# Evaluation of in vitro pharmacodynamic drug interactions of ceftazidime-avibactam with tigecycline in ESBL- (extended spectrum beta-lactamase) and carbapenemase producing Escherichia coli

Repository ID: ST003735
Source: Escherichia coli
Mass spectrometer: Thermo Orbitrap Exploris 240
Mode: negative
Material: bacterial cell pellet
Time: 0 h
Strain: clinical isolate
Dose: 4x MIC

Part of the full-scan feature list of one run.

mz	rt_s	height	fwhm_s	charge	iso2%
251.1053	19	9.3e4	3	-	-
188.0579	19	9.2e4	3	-	-
243.1000	19	9.0e4	8	-	-
241.0845	19	9.0e4	3	-	-
155.0019	21	8.2e5	5	-	-
109.0408	22	1.2e6	6	-	-
107.0364	22	1.1e6	2	-	-
91.0302	22	1.1e6	2	-	-
145.0521	22	7.8e5	2	-	-
124.0517	22	7.4e5	2	-	-
132.0568	22	7.3e5	6	-	-
92.0255	22	6.5e5	2	-	-
68.0142	22	6.0e5	6	-	-
107.0445	22	5.9e5	6	-	-
120.0568	22	4.9e5	6	-	-
130.0412	22	4.8e5	6	-	-
133.0521	22	4.4e5	2	-	-
131.0365	22	4.3e5	2	-	-
118.0412	22	4.1e5	6	-	-
66.0098	22	3.8e5	2	-	-
90.0098	22	3.4e5	2	-	-
105.0459	22	3.2e5	2	-	-
123.0565	22	3.0e5	6	-	-
65.9986	22	2.9e5	2	-	-
148.0518	22	2.6e5	6	-	-
134.0361	22	2.6e5	6	-	-
147.0678	22	2.4e5	6	-	-
150.0674	22	2.2e5	6	-	-
116.0255	22	2.0e5	6	-	-
138.0674	22	2.0e5	2	-	-
144.0569	22	2.0e5	6	-	-
104.0255	22	2.0e5	4	-	-
96.0568	22	1.9e5	2	-	-
108.0204	22	1.7e5	4	-	-
107.0252	22	1.6e5	6	-	-
108.0568	22	1.5e5	6	-	-
93.0095	22	1.1e5	2	-	-
137.0358	22	1.0e5	2	-	-
117.0208	22	9.9e4	7	-	-
146.0725	22	1.2e5	6	-	-
61.0181	23	2.1e6	6	-	-
171.8319	23	1.6e5	5	-	-
61.0181	25	2.0e6	6	-	-
65.0146	26	2.1e6	2	-	-
101.0609	26	7.2e5	7	-	-
91.0302	26	7.2e5	2	-	-
141.0171	26	7.0e5	22	-	-
167.8369	27	3.6e5	3	-	-
83.0251	29	1.7e6	4	-	-
101.0609	29	7.5e5	11	-	-
107.0364	31	9.5e5	3	-	-
145.0521	31	6.8e5	4	-	-
171.0678	31	6.5e5	5	-	-
130.0412	31	4.0e5	8	-	-
198.0787	31	3.0e5	6	-	-
213.0896	31	2.2e5	5	-	-
225.0895	31	2.1e5	5	1	-
210.0787	31	1.7e5	5	-	-
212.0943	31	1.6e5	5	-	-
156.0569	31	1.2e5	5	-	-
196.0631	31	1.2e5	6	-	-
169.0521	31	1.1e5	7	-	-
61.0181	31	2.0e6	6	-	-
107.0364	34	6.5e5	3	-	-
66.0098	34	3.5e5	2	-	-
114.9364	34	1.1e5	2	-	-
171.8319	37	1.4e5	14	-	-
109.0408	39	1.2e6	3	1	-
107.0364	39	1.1e6	2	-	-
91.0302	39	1.0e6	2	-	-
145.0521	39	7.9e5	2	1	-
132.0568	39	7.9e5	2	1	-
171.0678	39	6.8e5	2	-	-
141.0171	39	6.4e5	12	-	-
124.0517	39	6.3e5	3	-	-
159.0678	39	5.2e5	2	-	-
157.0521	39	5.1e5	2	-	-
130.0412	39	5.1e5	2	-	-
120.0568	39	5.1e5	3	-	-
133.0521	39	4.9e5	2	-	-
163.0627	39	4.7e5	2	-	-
92.0255	39	4.6e5	3	-	-
186.0787	39	4.4e5	2	-	-
118.0412	39	4.3e5	3	-	-
82.0299	39	3.5e5	3	-	-
147.0677	39	3.5e5	3	-	-
198.0786	39	3.4e5	2	-	-
131.0364	39	3.4e5	6	-	-
105.0459	39	3.2e5	3	-	-
123.0565	39	2.7e5	3	-	-
173.0834	39	2.7e5	2	-	-
213.0896	39	2.5e5	6	-	-
161.0834	39	2.4e5	2	-	-
172.0631	39	2.4e5	3	-	-
150.0674	39	2.3e5	3	-	-
138.0674	39	2.3e5	4	-	-
110.0361	39	2.1e5	6	-	-
96.0568	39	2.0e5	2	-	-
225.0896	39	1.9e5	3	-	-
200.0942	39	1.9e5	6	-	-
134.0725	39	1.9e5	2	-	-
212.0943	39	1.8e5	2	-	-
210.0786	39	1.8e5	3	-	-
146.0725	39	1.7e5	2	-	-
189.0784	39	1.7e5	4	-	-
185.0835	39	1.7e5	6	-	-
66.0098	39	1.6e5	2	-	-
144.0569	39	1.6e5	4	-	-
183.0677	39	1.6e5	2	-	-
108.0568	39	1.6e5	2	-	-
188.0943	39	1.4e5	4	-	-
116.0255	39	1.4e5	6	-	-
174.0786	39	1.3e5	4	-	-
81.0459	39	1.3e5	6	-	-
104.0255	39	1.2e5	2	-	-
187.0627	39	1.2e5	4	-	-
149.0470	39	1.1e5	4	-	-
237.0896	39	1.1e5	4	-	-
196.0631	39	1.1e5	2	-	-
160.0518	39	1.1e5	2	-	-
239.1052	39	1.0e5	4	-	-
165.0783	39	1.0e5	2	-	-
156.0569	39	1.0e5	4	-	-
169.0521	39	1.0e5	2	-	-
121.0409	39	9.8e4	2	-	-
227.1052	39	9.4e4	4	-	-
252.1004	39	9.0e4	4	-	-
673.5113	40	1.7e5	4	1	-
418.2241	40	1.1e5	3	-	-
623.5730	41	2.1e6	4	1	-
70.8380	41	8.3e5	2	-	-
683.5402	41	8.1e5	2	1	-
489.2778	41	6.9e5	6	1	-
569.4724	41	6.0e5	4	1	16
651.5203	41	3.9e5	4	1	-
726.5586	41	3.4e5	2	-	-
70.9495	41	3.4e5	2	-	-
653.5353	41	3.1e5	6	1	-
705.5975	41	3.0e5	4	1	-
701.5299	41	2.6e5	5	1	-
581.5265	41	2.6e5	4	1	-
609.5577	41	2.3e5	4	-	-
571.4967	41	1.8e5	6	-	-
400.2134	41	1.7e5	4	-	-
598.5162	41	1.5e5	4	-	-
680.5400	41	1.4e5	4	-	-
679.5516	41	1.3e5	3	-	-
136.8634	41	1.1e5	4	-	-
70.8375	41	1.1e5	2	-	-
441.2033	41	1.1e5	4	-	-
121.0296	41	9.7e4	4	-	-
61.0181	41	2.2e6	9	-	-
165.0410	41	1.7e6	4	-	-
625.5047	41	7.3e5	4	1	-
535.5461	41	6.3e5	4	1	-
491.4835	41	5.7e5	6	1	-
567.5107	41	5.6e5	4	1	21
727.5656	41	4.3e5	4	1	-
366.3383	41	3.2e5	4	1	-
651.6048	41	2.3e5	4	1	-
314.0777	41	2.3e5	4	-	-
435.4210	41	1.8e5	4	-	-
166.0406	41	1.6e5	3	-	-
539.4795	41	1.4e5	4	-	-
555.5358	41	1.3e5	4	-	-
235.1215	41	1.2e5	6	-	-
167.0379	41	1.2e5	3	-	-
513.4890	41	1.1e5	4	-	-
599.4901	41	1.1e5	4	-	-
459.3272	41	1.0e5	2	-	-
136.8918	41	1.0e5	2	-	-
313.0787	42	1.3e6	6	-	-
493.4992	42	9.4e5	5	1	-
351.2333	42	7.8e5	5	1	-
449.4368	42	7.2e5	6	1	-
507.5147	42	4.2e5	4	1	-
549.5617	42	2.9e5	4	1	-
533.5304	42	2.5e5	4	-	-
465.4317	42	2.0e5	6	-	-
437.4366	42	1.9e5	4	-	-
91.0221	42	1.9e5	5	-	-
591.6085	42	1.7e5	3	-	-
485.4215	42	1.6e5	4	-	-
477.4680	42	1.3e5	4	-	-
412.3801	42	1.2e5	2	-	-
313.2863	42	1.2e5	3	-	-
60.0181	42	1.2e5	12	-	-
527.4686	42	1.1e5	3	-	-
163.9084	42	1.1e5	4	-	-
549.5258	42	1.0e5	3	-	-
409.4056	42	1.9e6	6	1	5
157.1236	42	1.8e6	6	1	-
407.3899	42	1.4e6	4	1	-
451.4524	42	1.4e6	5	1	-
465.4680	42	6.2e5	6	1	-
351.3272	42	5.2e5	7	1	-
381.2476	42	4.7e5	5	1	-
310.2754	42	3.9e5	5	-	-
577.5930	42	3.5e5	4	1	-
233.1912	42	3.2e5	4	-	-
